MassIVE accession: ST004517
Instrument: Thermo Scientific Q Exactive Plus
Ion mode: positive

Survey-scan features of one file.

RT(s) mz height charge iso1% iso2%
161 131.0491 3.1e6 1 9 -
161 149.0597 2.0e6 1 11 -
161 91.0541 1.4e6 1 8 -
161 167.0835 1.1e6 - - -
161 331.1648 6.5e5 1 26 -
161 93.0697 5.1e5 - - -
161 121.0780 4.7e5 1 12 -
161 100.1114 4.7e5 - - -
162 107.0491 2.0e6 - - -
162 158.9614 9.6e5 - - -
162 120.0762 9.4e5 - - -
163 113.9637 1.4e6 - - -
163 120.0771 7.8e5 - - -
165 219.1339 9.4e5 1 10 -
170 191.0914 8.6e5 1 8 -
170 254.1598 1.5e6 1 11 -
172 255.1451 2.3e6 1 11 -
172 238.1186 1.5e6 1 11 -
176 246.1450 8.3e5 1 12 -
176 331.1976 4.5e5 1 17 -
177 113.9638 1.3e6 - - -
177 260.1607 4.8e5 1 12 -
180 203.1393 1.3e6 1 8 -
182 160.0970 2.0e6 1 7 -
185 158.0814 7.6e5 1 6 -
185 162.9983 4.7e5 - - -
191 227.1028 9.6e5 1 11 -
191 233.1498 8.1e5 1 10 -
192 219.1342 9.7e5 1 10 -
192 143.1180 5.9e5 1 7 -
194 86.0966 1.3e6 - - -
196 205.0973 1.7e6 - - -
196 188.0707 9.9e5 - - -
200 247.1289 7.7e5 1 10 -
201 230.0484 4.9e5 1 9 -
202 261.1446 1.0e6 1 11 -
202 271.0813 5.5e5 1 14 -
202 212.1493 9.1e5 1 8 -
206 233.5916 4.4e5 2 20 -
207 260.1606 5.3e5 1 11 -
210 254.1599 3.8e6 1 10 1
210 209.1021 1.5e6 1 9 -
211 100.0739 5.4e5 - - -
212 281.1497 1.4e6 1 15 -
216 294.6499 7.9e5 2 23 -
217 91.0390 5.7e5 - - -
218 203.1392 2.0e6 1 9 -
220 86.0966 1.1e6 - - -
221 233.1498 8.3e5 1 9 -
225 191.0915 1.4e6 1 8 -
225 173.0810 1.3e6 1 8 -
225 127.0754 7.3e5 1 7 -
226 118.0863 3.0e6 - - -
226 248.5969 7.3e5 2 24 -
227 88.0758 2.1e6 - - -
229 247.1290 1.2e6 1 11 14
229 480.2188 7.3e5 - - -
231 365.1920 4.3e5 1 17 -
233 208.0606 1.2e6 1 11 -
235 261.1446 1.9e6 1 12 -
235 243.1341 5.7e5 1 13 -
235 279.1341 3.0e6 1 15 -
237 88.0758 2.2e6 - - -
237 211.1079 7.9e5 1 11 4
238 212.1031 5.2e5 1 7 -
240 219.1342 1.0e6 1 11 -
241 452.2241 4.8e5 1 20 -
243 231.1706 1.0e6 1 9 -
243 145.1337 1.2e6 - - -
243 232.2022 7.6e5 1 10 -
243 128.1071 4.4e5 - - -
244 254.1501 1.6e6 1 13 -
245 237.1236 3.5e6 1 12 -
245 175.1232 7.4e5 1 11 -
246 165.1388 3.0e6 1 9 -
246 118.0863 2.5e6 - - -
249 144.0809 1.1e6 - - -
249 271.1290 1.5e6 1 12 -
252 190.1075 5.3e5 - - -
259 198.1182 4.4e5 - - -
259 235.1178 2.4e6 1 9 -
259 270.1549 2.2e6 1 9 -
260 298.1862 4.2e6 1 13 3
260 271.0814 1.3e6 1 13 -
261 88.0758 2.4e6 - - -
261 286.1342 1.0e6 2 27 -
261 129.0547 4.9e5 - - -
264 256.0817 1.5e6 1 12 -
265 231.1706 4.1e6 1 10 -
265 192.0656 1.9e6 1 9 -
265 255.1341 1.3e6 1 14 -
265 322.1580 8.1e5 2 37 -
266 267.1704 2.7e6 1 14 -
266 167.1180 9.6e5 1 11 -
266 496.1920 5.0e5 1 25 -
266 195.1130 4.7e5 - - -
267 345.1304 1.2e6 1 15 -
267 229.6580 4.5e5 - - -
268 432.1909 8.9e5 1 19 -
268 261.1310 8.7e5 1 8 -
268 133.0859 4.6e5 - - -
269 223.1078 2.8e6 1 11 -
269 298.0968 2.0e6 1 11 4
269 261.1444 1.0e6 1 11 -
269 362.1556 5.5e5 1 13 -
269 174.1126 4.5e5 - - -
269 348.1763 1.3e6 1 14 -
270 234.1336 4.9e5 - - -
271 146.0600 2.3e6 1 8 -
271 391.2074 2.1e6 1 21 -
271 144.0809 2.0e6 1 10 -
271 159.0917 1.9e6 - - -
271 118.0650 1.4e6 1 8 -
271 132.0807 1.2e6 - - -
271 130.0650 9.3e5 - - -
271 206.0951 7.2e5 - - -
271 170.0599 4.3e5 - - -
272 332.1814 9.5e5 1 16 -
273 275.1100 1.5e6 1 10 -
273 238.0711 2.4e6 1 11 -
274 116.0706 1.1e6 1 7 -
274 366.1660 5.6e5 1 21 -
276 237.1235 7.5e5 1 12 -
277 391.7051 6.1e5 1 10 -
277 357.8769 5.2e5 - - -
278 209.1385 3.1e6 1 9 -
278 254.1963 1.7e6 1 11 -
278 316.1968 9.1e5 1 14 -
280 139.1231 2.9e6 1 8 -
280 122.0965 2.6e6 1 7 -
280 183.1130 2.4e6 1 9 -
280 260.0668 5.1e5 - - -
281 218.1390 3.1e6 1 10 -
281 326.0378 9.9e5 1 11 8
281 160.0970 3.6e6 1 7 -
281 118.0863 2.9e6 - - -
281 142.0865 7.5e5 1 7 -
283 261.1448 1.3e6 1 11 -
285 192.0691 1.2e6 - - -
285 522.2658 8.3e5 1 26 -
285 295.1291 5.3e5 1 11 -
285 144.0657 5.1e5 - - -
286 224.0921 1.1e6 1 10 -
287 375.1875 2.0e6 1 16 -
287 249.1236 1.7e6 1 12 -
287 236.6422 5.0e5 2 28 -
287 425.1920 4.8e5 1 22 -
287 612.2875 4.7e5 1 32 -
288 452.1597 1.4e6 1 20 3
288 207.1493 6.0e5 1 12 -
288 256.0817 5.5e5 1 13 -
289 231.1705 2.7e6 1 10 -
289 506.2454 4.5e5 1 23 -
290 381.8560 1.5e6 3 53 -
290 250.1188 7.1e5 1 10 -
290 367.1136 2.0e6 1 16 -
292 268.1756 1.6e6 1 11 -
292 223.1178 1.4e6 1 8 -
292 240.1443 1.2e6 1 9 -
292 234.1338 6.4e5 1 11 -
294 480.2190 1.2e6 1 18 -
294 165.0549 9.8e5 1 9 -
294 183.0654 6.6e5 - - -
295 225.1236 8.5e5 - - -
295 393.2232 1.9e6 1 18 4
297 279.1441 9.4e5 1 13 -
297 342.2125 3.1e6 1 14 2
297 255.1341 1.5e6 1 12 -
297 282.0975 7.7e5 1 13 -
299 478.2758 7.2e5 1 22 -
299 325.1032 5.0e5 - - -
299 426.2346 4.7e5 1 19 -
299 386.2284 4.5e5 1 14 -
300 89.0597 5.2e5 - - -
301 564.2874 1.1e6 1 29 -
302 305.1571 8.1e5 1 14 6
305 197.1285 8.3e5 1 10 -
305 747.2980 8.1e5 1 34 -
305 210.1126 7.4e5 1 12 -
305 276.6552 5.7e5 2 27 -
305 387.1762 5.8e5 1 16 -
307 360.2228 1.2e6 1 13 -
307 89.0598 1.1e6 1 4 -
307 319.1513 8.4e5 - - -
308 342.2123 4.1e6 1 15 -
308 297.1545 2.7e6 1 11 10
308 265.1548 1.4e6 1 15 -
308 253.1184 4.8e5 - - -
309 88.0758 2.4e6 - - -
310 282.1548 5.3e5 - - -
310 295.1153 4.6e5 - - -
311 269.1498 1.5e6 - - -
312 462.2445 7.1e5 1 24 -
313 241.6581 1.3e6 2 19 -
314 328.1604 5.3e5 - - -
315 298.2227 2.3e6 1 14 -
315 270.1913 2.1e6 1 12 -
316 256.0818 3.2e6 1 11 -
316 247.1080 8.1e5 1 15 -
316 310.6787 8.0e5 2 29 -
